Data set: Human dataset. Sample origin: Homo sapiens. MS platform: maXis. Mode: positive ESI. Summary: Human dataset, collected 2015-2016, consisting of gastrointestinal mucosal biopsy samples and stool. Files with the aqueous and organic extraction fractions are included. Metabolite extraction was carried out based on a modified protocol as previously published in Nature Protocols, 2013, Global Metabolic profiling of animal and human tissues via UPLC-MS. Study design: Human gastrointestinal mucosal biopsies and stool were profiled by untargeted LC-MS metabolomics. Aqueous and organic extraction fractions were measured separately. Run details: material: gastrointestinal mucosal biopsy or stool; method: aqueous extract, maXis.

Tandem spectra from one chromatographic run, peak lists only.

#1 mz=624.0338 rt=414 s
> 50 % | 622.029
≤ 15 % | 393.970	475.993	477.989	540.006	558.016

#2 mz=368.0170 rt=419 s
> 50 % | 149.023
15–50 % | 150.026	225.042
≤ 15 % | 100.978	105.047	113.897	114.037	121.027	149.001	150.975	151.025	171.118	173.098	175.902	177.056	185.009	186.008	189.021	193.994	195.012	204.019	210.962	211.026	213.005	215.181	227.004	242.199	248.939	249.994	252.029	253.232	270.046	285.019	285.815	317.072	329.955

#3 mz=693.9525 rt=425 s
> 50 % | 472.301
15–50 % | 120.077	159.092	183.146	199.110	199.204	209.099	227.101	230.127	242.119	258.111	281.198	291.146	314.186	330.199	414.296	426.956	473.304	485.229	524.284	561.827	571.318	572.326
≤ 15 % | 115.056	129.103	136.076	198.153	288.135	353.216	373.154	408.268	436.269	488.164	494.750	605.285	666.865

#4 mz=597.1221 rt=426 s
> 50 % | 299.060
15–50 % | 149.023	180.100	233.008	245.075	269.033	281.052	282.049	375.029	393.049
≤ 15 % | 58.042	109.007	120.979	152.145	177.050	182.106	207.028	242.072	286.884	304.178	317.074	318.081	353.148	367.143	368.202	394.043	396.992	445.949	446.793	449.916	460.724	517.809	520.227	522.410	558.040	594.438

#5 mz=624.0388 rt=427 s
> 50 % | 622.036
≤ 15 % | 475.998	477.992	540.011	558.021

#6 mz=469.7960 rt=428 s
> 50 % | 245.078
15–50 % | 246.081
≤ 15 % | 149.024	161.131	175.146	215.179	225.165	229.157	247.085	304.190	321.256	322.260	339.265	340.273	397.269	398.273	414.302	415.303	453.248	454.292

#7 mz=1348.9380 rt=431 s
> 50 % | 414.296	432.307	450.317
15–50 % | 415.299	451.321
≤ 15 % | 110.071	120.078	136.072	159.090	187.142	189.122	284.123	339.265	340.263	416.303	433.309	452.330	472.302	631.567	899.627	900.629

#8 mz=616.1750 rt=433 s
> 50 % | 616.175
15–50 % | 557.161	558.163
≤ 15 % | 114.079	129.102	140.993	161.059	177.052	195.009	203.956	229.121	282.047	306.055	323.010	331.095	375.986	391.011	393.968	397.261	443.296	450.849	475.999	498.156	503.864	516.132	525.012	540.000	543.150	550.217	555.166	558.019	559.173	579.897	595.621	601.267	614.179

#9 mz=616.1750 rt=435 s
> 50 % | 616.176
15–50 % | 557.163	558.163
≤ 15 % | 141.068	143.111	149.029	182.976	184.077	215.183	299.063	385.871	393.901	397.210	404.933	455.902	459.155	459.283	485.303	497.131	497.876	498.145	511.325	520.313	544.159	551.733	555.160	555.264	556.179	556.988	557.259	558.242	559.169	598.167	603.911	614.182

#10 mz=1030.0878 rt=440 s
> 50 % | 129.101	159.091	200.101	651.996	652.336
15–50 % | 101.069	110.070	120.079	136.074	159.075	183.080	183.113	185.092	186.121	200.137	216.133	230.114	240.094	240.132	271.138	339.167	342.179	356.188	498.268	560.299	646.649	675.677	676.020	731.705	732.044	737.717	738.041	756.053	804.078	912.975	1013.015

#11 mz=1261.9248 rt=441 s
> 50 % | 204.134	314.117	315.125	326.170	631.334	794.404	795.402	907.483	1020.569	1091.608
15–50 % | 120.080	129.103	136.073	173.072	183.147	211.138	217.065	244.093	286.119	317.214	327.173	388.253	407.151	428.213	429.179	454.228	517.299	525.264	616.170	670.286	741.322	742.330	908.491	1021.575	1092.612	1204.679

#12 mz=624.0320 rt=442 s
> 50 % | 622.029
≤ 15 % | 477.987	540.005	558.017

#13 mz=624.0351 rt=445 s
> 50 % | 622.029
≤ 15 % | 475.991	477.988	540.005	558.015

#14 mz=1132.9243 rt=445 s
> 50 % | 110.071	120.081	129.102	136.074	183.148	199.175	204.134	211.138	244.098	284.192	314.117	326.170	478.194	616.176	631.339	794.400	907.479
15–50 % | 101.072	171.108	173.071	217.066	239.100	240.112	249.123	261.099	286.119	313.189	315.131	343.192	388.256	429.172	591.281	632.333	741.321	1091.591	1092.613

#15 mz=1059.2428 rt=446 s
> 50 % | 129.101	271.138
15–50 % | 101.070	120.081	136.074	143.083	159.076	200.103	201.086	211.142	240.094	240.133	257.124	258.109	315.123	328.165	339.161	342.177	351.204	356.194	399.196	426.269	552.282	627.342	652.002	652.334	676.011	731.706	732.377	755.380	813.922	849.442	907.487	913.470	1013.510	1014.028

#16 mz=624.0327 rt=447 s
> 50 % | 622.029
≤ 15 % | 475.992	477.988	540.005	558.015

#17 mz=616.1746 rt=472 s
> 50 % | 616.172
15–50 % | 557.162
≤ 15 % | 96.077	105.984	110.071	136.078	137.046	178.073	191.104	195.107	196.899	197.130	242.939	248.977	276.956	289.940	292.987	313.201	328.150	371.762	409.184	467.223	477.986	484.142	484.970	498.165	499.199	512.877	539.001	543.255	550.822	558.162	571.803	573.025	576.151	614.172

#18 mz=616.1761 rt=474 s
> 50 % | 616.178
15–50 % | 557.162
≤ 15 % | 125.099	131.076	136.082	155.012	159.005	159.093	169.096	239.124	275.073	287.174	321.166	327.840	353.812	374.873	396.743	404.401	405.237	414.209	432.767	455.981	460.920	469.137	476.025	478.005	478.739	498.168	500.141	526.330	555.169	557.226	557.440	557.627	558.164	614.181

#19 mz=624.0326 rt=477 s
> 50 % | 622.029
≤ 15 % | 475.992	477.989	540.004	558.015

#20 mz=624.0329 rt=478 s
> 50 % | 622.029
≤ 15 % | 393.969	475.992	477.988	540.005	558.016

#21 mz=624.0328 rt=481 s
> 50 % | 622.029
≤ 15 % | 393.969	475.992	477.988	540.005	558.016

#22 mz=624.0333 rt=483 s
> 50 % | 622.029
≤ 15 % | 393.969	455.988	475.993	477.988	540.005	558.016

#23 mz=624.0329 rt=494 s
> 50 % | 622.030
≤ 15 % | 393.970	475.994	477.988	540.005	558.015

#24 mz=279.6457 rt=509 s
> 50 % | 104.105	112.990	118.918	136.928	180.955	184.073
15–50 % | 124.999	154.946	156.889	162.946	163.011	163.955	165.031	172.951	174.900	181.021	190.960	192.955	198.964	208.001	228.979	236.983
≤ 15 % | 98.059	109.101	131.001	135.936	149.018	149.825	153.034	166.061	168.956	197.904	207.071	215.939	222.132	240.098

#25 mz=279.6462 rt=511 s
> 50 % | 104.105	162.945	184.073
15–50 % | 112.991	118.919	124.999	136.930	154.942	156.891	172.909	180.956	192.956	210.964	216.978
≤ 15 % | 104.130	112.016	130.021	130.999	139.032	143.087	146.991	149.024	151.009	158.041	163.018	166.063	168.051	174.898	178.944	185.074	192.906	198.966	207.887	223.013	228.979	240.099

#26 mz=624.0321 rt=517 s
> 50 % | 622.029
≤ 15 % | 393.969	475.992	477.988	540.005	558.016

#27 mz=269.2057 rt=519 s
> 50 % | 136.929	154.940
15–50 % | 118.918	140.920	172.953	174.943	192.955	210.966	228.977
≤ 15 % | 113.032	115.957	118.940	120.906	120.934	123.082	135.114	139.925	149.029	155.079	156.887	156.948	161.973	170.930	171.924	180.099	180.959	182.932	184.881	190.963	195.950	200.946	204.000	211.961	216.883	239.926	269.204

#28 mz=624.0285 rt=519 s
> 50 % | 622.025
≤ 15 % | 393.966	475.989	477.986	540.002	558.012

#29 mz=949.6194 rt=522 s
> 50 % | 496.336
15–50 % | 184.072	497.339
≤ 15 % | 104.105	105.111	478.322	498.340

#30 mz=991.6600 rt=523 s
> 50 % | 496.335
15–50 % | 184.071	497.337
≤ 15 % | 104.105	478.322	498.338	991.658
